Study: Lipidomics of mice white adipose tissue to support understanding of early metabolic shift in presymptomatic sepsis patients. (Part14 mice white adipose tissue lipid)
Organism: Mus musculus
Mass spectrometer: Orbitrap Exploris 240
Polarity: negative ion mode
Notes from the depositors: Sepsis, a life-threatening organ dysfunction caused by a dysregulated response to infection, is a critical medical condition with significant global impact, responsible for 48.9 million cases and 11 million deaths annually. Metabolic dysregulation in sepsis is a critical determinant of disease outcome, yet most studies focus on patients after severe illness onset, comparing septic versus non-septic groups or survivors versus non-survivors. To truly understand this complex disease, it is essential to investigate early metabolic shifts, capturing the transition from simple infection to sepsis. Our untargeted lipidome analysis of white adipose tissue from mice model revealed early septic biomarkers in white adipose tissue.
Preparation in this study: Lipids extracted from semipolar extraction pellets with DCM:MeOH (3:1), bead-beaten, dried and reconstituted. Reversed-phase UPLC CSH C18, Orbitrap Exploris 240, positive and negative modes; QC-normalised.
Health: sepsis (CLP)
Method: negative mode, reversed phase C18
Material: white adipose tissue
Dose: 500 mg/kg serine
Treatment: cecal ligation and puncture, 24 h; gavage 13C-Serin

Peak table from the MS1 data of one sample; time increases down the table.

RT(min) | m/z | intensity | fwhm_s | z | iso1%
7.57 | 922.074 | 2.0e5 | 5 | 1 | 80
7.57 | 671.099 | 1.5e5 | 7 | - | -
7.57 | 653.089 | 1.5e5 | 7 | - | -
7.58 | 727.107 | 8.9e5 | 7 | 1 | 70
7.58 | 920.562 | 4.9e5 | 11 | 1 | 56
7.58 | 861.552 | 4.3e5 | 8 | 1 | 56
7.58 | 982.533 | 3.1e5 | 12 | 1 | 52
7.58 | 856.511 | 2.6e5 | 10 | - | -
7.58 | 894.156 | 2.3e5 | 8 | 1 | 85
7.58 | 1050.520 | 1.4e5 | 9 | 1 | 54
7.59 | 648.482 | 3.6e5 | 7 | 1 | 50
7.59 | 807.193 | 2.2e5 | 7 | - | -
7.59 | 669.382 | 1.4e5 | 7 | - | -
7.60 | 580.495 | 6.9e5 | 7 | 1 | 39
7.60 | 239.949 | 4.2e5 | 37 | - | -
7.60 | 864.574 | 1.5e5 | 8 | 1 | 60
7.60 | 570.466 | 1.3e5 | 7 | 1 | 48
7.61 | 918.483 | 1.9e5 | 8 | - | -
7.61 | 857.515 | 1.6e5 | 8 | - | -
7.61 | 936.538 | 1.3e5 | 8 | 1 | 65
7.64 | 744.563 | 4.2e5 | 8 | 1 | 52
7.64 | 722.593 | 1.7e5 | 14 | - | -
7.65 | 734.510 | 1.4e5 | 10 | - | -
7.65 | 832.510 | 1.4e5 | 9 | - | -
7.66 | 938.534 | 4.2e5 | 12 | 1 | 52
7.66 | 493.242 | 4.1e5 | 89 | - | -
7.66 | 786.528 | 3.3e5 | 10 | 1 | 52
7.66 | 872.186 | 2.3e5 | 6 | - | -
7.66 | 875.157 | 2.0e5 | 8 | - | -
7.66 | 893.088 | 2.0e5 | 8 | - | -
7.66 | 758.191 | 1.4e5 | 8 | - | -
7.66 | 685.151 | 1.4e5 | 10 | 1 | 55
7.67 | 886.520 | 2.2e5 | 13 | - | -
7.67 | 922.493 | 1.7e5 | 13 | 1 | 57
7.67 | 641.107 | 1.3e5 | 5 | - | -
7.68 | 792.531 | 6.6e5 | 12 | 1 | 48
7.68 | 1068.493 | 1.6e5 | 18 | 1 | 68
7.69 | 902.113 | 9.7e5 | 7 | 1 | 80
7.69 | 713.146 | 6.6e5 | 7 | 1 | 67
7.69 | 793.169 | 3.2e5 | 8 | 1 | 71
7.69 | 894.083 | 2.5e5 | 7 | 1 | 56
7.69 | 757.191 | 2.2e5 | 8 | - | -
7.69 | 505.051 | 2.1e5 | 7 | 1 | 47
7.69 | 764.546 | 1.9e5 | 9 | 1 | 64
7.69 | 916.540 | 1.8e5 | 13 | - | -
7.69 | 759.190 | 1.4e5 | 7 | 1 | 63
7.70 | 854.522 | 3.2e5 | 12 | 1 | 48
7.70 | 1062.477 | 2.5e5 | 12 | 1 | 43
7.70 | 874.159 | 2.3e5 | 14 | - | -
7.70 | 860.518 | 2.2e5 | 13 | - | -
7.70 | 1061.474 | 2.0e5 | 11 | - | -
7.70 | 948.490 | 1.9e5 | 11 | 1 | 50
7.70 | 887.526 | 1.7e5 | 10 | 1 | 45
7.71 | 1000.505 | 5.0e5 | 12 | 1 | 52
7.71 | 892.084 | 3.0e5 | 8 | - | -
7.71 | 993.487 | 3.0e5 | 12 | 1 | 50
7.71 | 1007.537 | 2.3e5 | 13 | 1 | 63
7.71 | 445.085 | 1.9e5 | 9 | - | -
7.71 | 1016.477 | 1.4e5 | 14 | - | -
7.72 | 872.554 | 2.9e5 | 10 | - | -
7.72 | 917.544 | 1.5e5 | 13 | - | -
7.72 | 1130.463 | 1.3e5 | 12 | - | -
7.75 | 848.562 | 1.3e5 | 10 | 1 | 44
7.77 | 836.541 | 5.3e5 | 9 | 1 | 57
7.77 | 658.330 | 2.2e5 | 8 | 1 | 44
7.78 | 638.273 | 1.8e5 | 9 | 1 | 41
7.78 | 756.481 | 1.6e5 | 8 | 1 | 52
7.79 | 648.302 | 4.4e5 | 7 | 1 | 36
7.79 | 217.866 | 2.3e5 | 35 | - | -
7.80 | 871.567 | 7.6e5 | 6 | 1 | 45
7.80 | 229.921 | 1.8e5 | 21 | - | -
7.81 | 229.874 | 2.8e5 | 37 | - | -
7.82 | 776.485 | 1.9e5 | 8 | 1 | 48
7.83 | 263.889 | 1.3e5 | 18 | - | -
7.84 | 219.845 | 5.1e5 | 19 | - | -
7.84 | 221.842 | 3.3e5 | 18 | - | -
7.84 | 215.868 | 3.1e5 | 22 | - | -
7.84 | 261.892 | 1.7e5 | 21 | - | -
7.84 | 843.167 | 1.3e5 | 8 | 1 | 71
7.85 | 256.955 | 6.2e5 | 41 | - | -
7.85 | 299.002 | 3.0e5 | 38 | - | -
7.88 | 728.283 | 2.6e5 | 9 | - | -
7.88 | 657.454 | 1.4e5 | 7 | - | -
7.88 | 862.092 | 1.3e5 | 7 | - | -
7.89 | 730.280 | 2.6e5 | 8 | 1 | 41
7.89 | 761.583 | 1.8e5 | 8 | 1 | 64
7.89 | 965.553 | 1.4e5 | 11 | - | -
7.89 | 341.049 | 1.3e5 | 33 | - | -
7.90 | 958.533 | 5.3e5 | 12 | 1 | 57
7.90 | 833.188 | 4.1e5 | 7 | 1 | 83
7.90 | 567.088 | 2.7e5 | 8 | 1 | 57
7.90 | 738.313 | 2.4e5 | 9 | 1 | 50
7.90 | 622.505 | 2.3e5 | 7 | 1 | 47
7.90 | 1019.502 | 1.5e5 | 10 | 1 | 56
7.90 | 912.536 | 1.3e5 | 10 | 1 | 73
7.91 | 1026.521 | 2.7e5 | 12 | - | -
7.91 | 729.416 | 2.0e5 | 7 | 1 | 42
7.91 | 521.082 | 2.0e5 | 9 | 1 | 50
7.91 | 241.946 | 1.3e5 | 36 | - | -
7.92 | 893.155 | 4.8e5 | 9 | 1 | 89
7.92 | 879.193 | 3.7e5 | 8 | 1 | 82
7.92 | 803.105 | 3.1e5 | 7 | 1 | 53
7.92 | 878.591 | 3.1e5 | 10 | 1 | 56
7.92 | 964.550 | 2.4e5 | 11 | - | -
7.92 | 845.566 | 1.4e5 | 12 | 1 | 55
7.93 | 818.547 | 3.7e5 | 10 | - | -
7.93 | 864.576 | 1.8e5 | 8 | 1 | 53
7.93 | 880.537 | 1.7e5 | 10 | 1 | 53
7.94 | 806.495 | 7.0e5 | 8 | 1 | 48
7.94 | 271.921 | 1.6e5 | 36 | - | -
7.94 | 1027.523 | 1.6e5 | 12 | - | -
7.94 | 874.482 | 1.5e5 | 10 | 1 | 50
7.94 | 836.475 | 1.3e5 | 8 | 1 | 37
7.95 | 868.465 | 4.2e5 | 8 | 1 | 50
7.96 | 502.138 | 2.2e5 | 33 | - | -
7.96 | 936.452 | 2.0e5 | 9 | 1 | 53
7.96 | 773.532 | 2.0e5 | 18 | - | -
7.96 | 504.135 | 1.5e5 | 19 | - | -
7.99 | 205.840 | 2.6e5 | 19 | - | -
7.99 | 207.837 | 2.5e5 | 20 | - | -
7.99 | 231.918 | 1.3e5 | 27 | - | -
8.00 | 764.545 | 8.9e5 | 5 | 1 | 44
8.01 | 854.590 | 3.4e5 | 9 | - | -
8.02 | 580.494 | 3.3e5 | 8 | 1 | 53
8.02 | 769.557 | 1.4e5 | 6 | - | -
8.03 | 812.581 | 4.7e5 | 8 | 1 | 51
8.04 | 1090.105 | 4.0e5 | 8 | 1 | 90
8.05 | 1092.103 | 4.5e5 | 10 | 1 | 75
8.05 | 1063.229 | 1.7e5 | 7 | - | -
8.05 | 855.594 | 1.6e5 | 10 | 1 | 45
8.05 | 1068.067 | 1.5e5 | 7 | 1 | 66
8.05 | 1118.138 | 1.4e5 | 10 | - | -
8.05 | 844.465 | 1.3e5 | 6 | - | -
8.06 | 1047.115 | 4.0e5 | 10 | - | -
8.06 | 768.555 | 2.8e5 | 8 | - | -
8.06 | 1039.130 | 2.7e5 | 12 | - | -
8.06 | 782.495 | 2.5e5 | 8 | - | -
8.06 | 953.131 | 2.5e5 | 5 | - | -
8.06 | 1077.112 | 2.4e5 | 13 | 1 | 96
8.06 | 556.494 | 2.0e5 | 8 | 1 | 42
8.06 | 1075.111 | 1.4e5 | 13 | 1 | 107
8.06 | 1082.118 | 1.3e5 | 12 | 1 | 73
8.07 | 203.074 | 2.1e5 | 12 | - | -
8.07 | 1071.180 | 1.7e5 | 7 | 1 | 89
8.07 | 951.135 | 1.4e5 | 5 | - | -
8.08 | 951.360 | 2.5e5 | 6 | - | -
8.08 | 299.044 | 2.2e5 | 10 | - | -
8.08 | 1005.153 | 2.2e5 | 10 | 1 | 85
8.08 | 959.228 | 2.0e5 | 8 | - | -
8.08 | 996.125 | 1.8e5 | 8 | - | -
8.08 | 580.070 | 1.4e5 | 10 | - | -
8.08 | 317.072 | 1.3e5 | 7 | - | -
8.09 | 241.056 | 9.6e5 | 9 | - | -
8.09 | 977.230 | 7.5e5 | 9 | 1 | 84
8.09 | 997.124 | 2.0e5 | 6 | 1 | 82
8.09 | 922.493 | 1.9e5 | 8 | - | -
8.09 | 955.127 | 1.7e5 | 11 | - | -
8.09 | 899.566 | 1.3e5 | 12 | 1 | 52
8.11 | 203.087 | 4.8e5 | 12 | - | -
8.11 | 1048.164 | 4.1e5 | 9 | - | -
8.11 | 741.159 | 2.6e5 | 8 | - | -
8.11 | 995.199 | 1.9e5 | 7 | 1 | 67
8.11 | 1085.128 | 1.7e5 | 10 | - | -
8.11 | 993.201 | 1.6e5 | 9 | - | -
8.11 | 1142.178 | 1.5e5 | 11 | 1 | 98
8.11 | 806.571 | 1.4e5 | 8 | - | -
8.12 | 224.027 | 7.9e5 | 8 | - | -
8.12 | 1100.133 | 6.4e5 | 10 | 1 | 106
8.12 | 579.070 | 3.9e5 | 8 | - | -
8.12 | 854.522 | 3.9e5 | 8 | 1 | 40
8.12 | 298.047 | 3.2e5 | 8 | - | -
8.12 | 203.082 | 2.5e5 | 14 | - | -
8.12 | 508.122 | 2.5e5 | 9 | - | -
8.12 | 860.518 | 2.4e5 | 9 | - | -
8.12 | 952.109 | 2.3e5 | 8 | - | -
8.12 | 948.492 | 2.0e5 | 5 | - | -
8.12 | 995.125 | 1.9e5 | 6 | - | -
8.12 | 1064.211 | 1.9e5 | 10 | - | -
8.12 | 1068.492 | 1.7e5 | 10 | - | -
8.12 | 1016.478 | 1.5e5 | 8 | - | -
8.12 | 201.071 | 1.5e5 | 13 | - | -
8.12 | 1098.140 | 1.3e5 | 7 | - | -
8.13 | 1046.116 | 7.0e5 | 12 | - | -
8.13 | 225.025 | 5.8e5 | 9 | - | -
8.13 | 1000.505 | 4.6e5 | 11 | - | -
8.13 | 1038.131 | 3.0e5 | 12 | - | -
8.13 | 819.550 | 2.8e5 | 11 | 1 | 55
8.13 | 669.120 | 2.6e5 | 8 | - | -
8.13 | 1065.208 | 2.5e5 | 8 | 1 | 66
8.13 | 1062.476 | 2.4e5 | 11 | - | -
8.13 | 1104.131 | 2.3e5 | 7 | 1 | 59
8.13 | 916.540 | 1.8e5 | 6 | - | -
8.13 | 509.119 | 1.7e5 | 9 | - | -
8.13 | 976.233 | 1.7e5 | 8 | - | -
8.13 | 655.159 | 1.4e5 | 11 | - | -
8.14 | 792.529 | 6.6e5 | 9 | 1 | 51
8.14 | 938.535 | 4.1e5 | 10 | 1 | 62
8.14 | 993.488 | 3.4e5 | 8 | 1 | 46
8.14 | 1007.537 | 2.0e5 | 8 | 1 | 50
8.14 | 742.160 | 1.9e5 | 8 | - | -
8.14 | 670.121 | 1.8e5 | 6 | - | -
8.14 | 976.131 | 1.7e5 | 10 | - | -
8.14 | 1144.180 | 1.3e5 | 8 | - | -
8.15 | 507.121 | 4.2e5 | 10 | - | -
8.15 | 1049.164 | 3.6e5 | 10 | - | -
8.15 | 1061.476 | 2.2e5 | 5 | - | -
8.16 | 1001.508 | 2.3e5 | 10 | - | -
8.16 | 841.579 | 2.1e5 | 15 | 1 | 46
8.16 | 934.524 | 2.0e5 | 8 | - | -
8.16 | 1337.422 | 1.7e5 | 5 | 1 | 58
8.16 | 890.507 | 1.4e5 | 10 | - | -
8.16 | 795.533 | 1.3e5 | 8 | - | -
8.17 | 1079.113 | 2.8e5 | 14 | 1 | 86
8.17 | 828.536 | 1.6e5 | 8 | 1 | 68
8.17 | 938.182 | 1.5e5 | 6 | 1 | 80
8.17 | 962.469 | 1.4e5 | 11 | - | -
8.17 | 949.499 | 1.4e5 | 11 | - | -
8.18 | 977.132 | 2.1e5 | 10 | - | -
8.18 | 923.079 | 1.5e5 | 10 | - | -
8.18 | 917.542 | 1.4e5 | 10 | 1 | 61
8.19 | 887.567 | 6.3e5 | 8 | 1 | 49
8.19 | 840.574 | 4.4e5 | 11 | - | -
8.19 | 800.613 | 1.8e5 | 7 | - | -
8.20 | 832.511 | 3.8e5 | 10 | 1 | 57
8.20 | 671.100 | 1.4e5 | 6 | - | -
8.21 | 865.591 | 3.1e5 | 10 | 1 | 51
8.21 | 207.976 | 2.9e5 | 27 | - | -
8.21 | 894.482 | 2.2e5 | 10 | 1 | 67
8.21 | 927.564 | 1.8e5 | 8 | - | -
8.21 | 922.077 | 1.5e5 | 8 | - | -
8.22 | 815.178 | 8.4e5 | 9 | - | -
8.22 | 816.179 | 7.2e5 | 8 | - | -
8.22 | 817.178 | 6.1e5 | 8 | 1 | 49
8.22 | 932.105 | 5.7e5 | 8 | 1 | 91
8.22 | 947.182 | 4.9e5 | 10 | 1 | 87
8.22 | 653.085 | 2.7e5 | 5 | 1 | 44
8.22 | 903.153 | 2.5e5 | 6 | 1 | 68
8.22 | 897.187 | 2.2e5 | 8 | 1 | 89
8.22 | 924.077 | 1.6e5 | 9 | 1 | 77
8.23 | 869.165 | 7.2e5 | 8 | 1 | 72
8.23 | 796.598 | 3.3e5 | 8 | - | -
8.23 | 814.558 | 2.8e5 | 8 | - | -
8.24 | 734.510 | 1.7e5 | 16 | 1 | 51
8.24 | 588.476 | 1.3e5 | 10 | - | -
8.26 | 684.497 | 7.7e5 | 12 | 1 | 39
8.26 | 598.505 | 4.3e5 | 12 | - | -
8.27 | 523.080 | 2.1e5 | 7 | 1 | 39
8.28 | 852.575 | 9.2e5 | 12 | 1 | 54
8.28 | 896.187 | 1.8e5 | 10 | - | -
8.28 | 815.560 | 1.5e5 | 5 | - | -
8.29 | 666.492 | 2.3e5 | 10 | 1 | 42
8.29 | 958.534 | 2.1e5 | 15 | - | -
8.29 | 599.509 | 1.7e5 | 12 | - | -
8.30 | 521.083 | 6.0e5 | 8 | 1 | 51
8.30 | 858.548 | 5.1e5 | 10 | 1 | 52
8.30 | 879.194 | 2.6e5 | 9 | 1 | 86
8.30 | 629.384 | 2.5e5 | 7 | 1 | 43
8.30 | 920.517 | 2.4e5 | 11 | 1 | 53
8.30 | 646.481 | 2.0e5 | 9 | 1 | 36
8.30 | 878.550 | 1.8e5 | 7 | - | -
8.30 | 780.531 | 1.7e5 | 9 | 1 | 48
8.30 | 782.493 | 1.6e5 | 7 | 1 | 43
8.31 | 638.281 | 4.2e5 | 8 | 1 | 33
8.31 | 896.563 | 3.8e5 | 15 | - | -
8.31 | 557.423 | 2.3e5 | 7 | 1 | 47
8.31 | 595.098 | 1.7e5 | 7 | - | -
8.31 | 1086.130 | 1.5e5 | 9 | - | -
8.31 | 818.546 | 1.4e5 | 13 | - | -
8.31 | 445.084 | 1.3e5 | 9 | - | -
8.32 | 628.251 | 4.1e5 | 8 | 1 | 43
8.33 | 491.359 | 2.4e5 | 14 | - | -
8.33 | 844.477 | 2.4e5 | 11 | 1 | 42
8.33 | 831.586 | 2.1e5 | 11 | - | -
8.34 | 1006.427 | 2.0e5 | 10 | - | -
8.34 | 1492.077 | 1.5e5 | 7 | 1 | 90
8.34 | 803.197 | 1.4e5 | 41 | - | -
8.34 | 625.411 | 1.3e5 | 7 | 1 | 33
8.35 | 882.487 | 3.6e5 | 10 | 1 | 45
8.35 | 654.492 | 1.4e5 | 7 | - | -
8.35 | 959.537 | 1.3e5 | 15 | 1 | 32
8.36 | 937.181 | 5.6e5 | 7 | 1 | 80
8.36 | 1494.029 | 2.9e5 | 7 | 1 | 92
8.36 | 897.565 | 2.2e5 | 15 | 1 | 31
8.36 | 908.487 | 2.1e5 | 9 | 1 | 54
8.36 | 860.494 | 1.7e5 | 9 | 1 | 57
8.36 | 880.492 | 1.4e5 | 7 | 1 | 52
8.38 | 944.457 | 4.2e5 | 10 | 1 | 57
8.38 | 636.278 | 4.0e5 | 9 | 1 | 42
8.38 | 892.442 | 2.7e5 | 10 | 1 | 50
8.38 | 891.436 | 2.4e5 | 9 | - | -
8.38 | 831.483 | 1.8e5 | 9 | 1 | 33
8.38 | 937.441 | 1.4e5 | 9 | 1 | 55
8.38 | 1012.445 | 1.4e5 | 11 | 1 | 53
8.39 | 876.470 | 9.4e5 | 10 | 1 | 58
8.39 | 804.470 | 2.1e5 | 10 | 1 | 58
8.39 | 830.475 | 1.8e5 | 10 | - | -
8.39 | 1005.426 | 1.8e5 | 10 | - | -
8.40 | 636.482 | 5.9e5 | 7 | 1 | 35
8.40 | 866.458 | 1.3e5 | 8 | - | -
8.41 | 893.155 | 6.4e5 | 10 | 1 | 74
8.41 | 786.527 | 2.4e5 | 11 | - | -
8.41 | 836.582 | 2.2e5 | 11 | 1 | 56
8.41 | 647.354 | 1.7e5 | 8 | 1 | 43
8.42 | 568.495 | 7.6e5 | 8 | 1 | 38
8.42 | 558.465 | 2.2e5 | 7 | 1 | 37
8.42 | 585.485 | 2.2e5 | 7 | 1 | 35
8.42 | 657.383 | 1.8e5 | 7 | 1 | 44
8.43 | 899.565 | 3.5e5 | 9 | 1 | 63
8.43 | 764.328 | 2.3e5 | 8 | 1 | 39
8.45 | 754.298 | 2.7e5 | 8 | 1 | 50
8.48 | 817.157 | 2.0e5 | 12 | 1 | 75
8.50 | 838.596 | 4.2e5 | 12 | 1 | 50
8.52 | 776.522 | 2.5e5 | 9 | 1 | 53
8.53 | 504.135 | 2.5e5 | 63 | - | -
8.54 | 704.283 | 6.7e5 | 8 | 1 | 34
8.54 | 714.311 | 4.3e5 | 7 | - | -
8.54 | 492.109 | 2.3e5 | 51 | 1 | 26
8.55 | 840.573 | 4.8e5 | 10 | 1 | 66
8.55 | 716.309 | 2.9e5 | 7 | 1 | 33
8.55 | 953.122 | 2.7e5 | 11 | 1 | 86
8.55 | 870.481 | 2.3e5 | 9 | 1 | 46
8.55 | 255.822 | 1.8e5 | 36 | - | -
8.55 | 308.908 | 1.5e5 | 61 | - | -
8.55 | 641.493 | 1.3e5 | 6 | - | -
8.56 | 812.543 | 9.4e5 | 9 | 1 | 55
8.56 | 854.591 | 6.4e5 | 12 | 1 | 52
8.56 | 808.510 | 3.0e5 | 11 | 1 | 59
8.56 | 708.277 | 1.8e5 | 9 | 1 | 50
8.56 | 938.468 | 1.3e5 | 8 | 1 | 49
8.56 | 203.074 | 1.3e5 | 6 | - | -
8.57 | 705.416 | 3.4e5 | 8 | 1 | 39
8.57 | 701.442 | 2.5e5 | 8 | 1 | 49
8.58 | 611.482 | 7.0e5 | 8 | 1 | 43
8.58 | 692.485 | 3.7e5 | 9 | 1 | 45
8.58 | 692.516 | 2.8e5 | 6 | 1 | 39
8.58 | 637.515 | 2.3e5 | 7 | 1 | 46
8.58 | 1141.982 | 2.1e5 | 6 | 1 | 80
8.58 | 836.538 | 1.6e5 | 9 | 1 | 55
8.58 | 956.121 | 1.4e5 | 9 | 1 | 62
8.59 | 242.943 | 2.6e5 | 34 | - | -
8.59 | 675.369 | 1.8e5 | 9 | - | -
8.61 | 817.579 | 6.5e5 | 13 | 1 | 31
8.61 | 668.468 | 5.7e5 | 8 | 1 | 52
8.61 | 723.370 | 4.8e5 | 9 | 1 | 44
8.61 | 712.481 | 4.6e5 | 7 | 1 | 56
8.61 | 633.455 | 2.1e5 | 9 | 1 | 52
8.61 | 203.087 | 2.0e5 | 11 | - | -
8.61 | 685.397 | 1.7e5 | 9 | 1 | 48
8.61 | 695.427 | 1.4e5 | 7 | 1 | 32
8.62 | 304.914 | 5.7e5 | 36 | - | -
8.62 | 682.363 | 1.4e5 | 9 | - | -
8.63 | 755.431 | 1.8e5 | 9 | - | -
8.63 | 440.889 | 1.3e5 | 33 | - | -
8.64 | 624.500 | 2.1e5 | 9 | 1 | 37
8.64 | 640.472 | 1.4e5 | 9 | - | -
8.66 | 683.470 | 2.4e5 | 6 | - | -
8.66 | 751.458 | 1.5e5 | 8 | 1 | 37
8.67 | 787.569 | 2.5e5 | 15 | - | -
8.67 | 758.294 | 1.7e5 | 7 | 1 | 34
8.68 | 764.328 | 3.0e5 | 8 | 1 | 51
8.69 | 754.299 | 4.2e5 | 8 | 1 | 49
8.70 | 352.853 | 1.4e5 | 4 | - | -
8.72 | 786.565 | 5.0e5 | 17 | - | -
8.72 | 288.936 | 1.7e5 | 38 | - | -
8.72 | 790.501 | 1.5e5 | 9 | 1 | 49
8.74 | 880.566 | 1.5e5 | 9 | 1 | 55
8.77 | 207.837 | 3.8e5 | 45 | - | -
8.78 | 782.495 | 2.3e5 | 9 | 1 | 47
8.78 | 734.511 | 1.6e5 | 9 | 1 | 42
8.79 | 221.842 | 5.2e5 | 39 | - | -
8.79 | 205.840 | 3.9e5 | 48 | - | -
8.79 | 816.516 | 1.8e5 | 11 | - | -
8.79 | 844.467 | 1.6e5 | 9 | 1 | 51
8.80 | 209.834 | 1.3e5 | 45 | - | -
8.82 | 261.892 | 2.2e5 | 38 | - | -
8.82 | 263.889 | 1.5e5 | 35 | - | -
8.83 | 752.522 | 1.4e5 | 11 | 1 | 56
8.84 | 783.599 | 4.4e5 | 9 | 1 | 52
8.84 | 724.609 | 3.9e5 | 9 | 1 | 49
8.84 | 714.578 | 2.3e5 | 9 | 1 | 46
8.84 | 656.262 | 1.9e5 | 19 | - | -
8.84 | 741.598 | 1.6e5 | 10 | - | -
8.84 | 773.570 | 1.3e5 | 6 | - | -
8.85 | 851.586 | 1.3e5 | 8 | 1 | 57
8.86 | 219.845 | 8.0e5 | 40 | - | -
8.86 | 792.596 | 2.4e5 | 17 | 1 | 59
8.88 | 870.440 | 3.2e5 | 14 | - | -
8.89 | 654.267 | 2.5e5 | 17 | 1 | 35
8.89 | 709.551 | 2.0e5 | 9 | 1 | 44
8.89 | 817.421 | 1.6e5 | 10 | - | -
8.89 | 932.412 | 1.5e5 | 9 | - | -
8.89 | 710.513 | 1.4e5 | 20 | 1 | 51
8.90 | 740.484 | 9.3e5 | 9 | 1 | 43
8.90 | 778.560 | 4.8e5 | 11 | 1 | 52
8.90 | 257.819 | 1.7e5 | 38 | - | -
8.90 | 640.516 | 1.5e5 | 10 | - | -
8.90 | 664.296 | 1.5e5 | 18 | 1 | 40
8.91 | 764.523 | 7.7e5 | 11 | 1 | 55
8.91 | 838.596 | 6.1e5 | 13 | 1 | 54
8.91 | 802.455 | 6.0e5 | 9 | 1 | 54
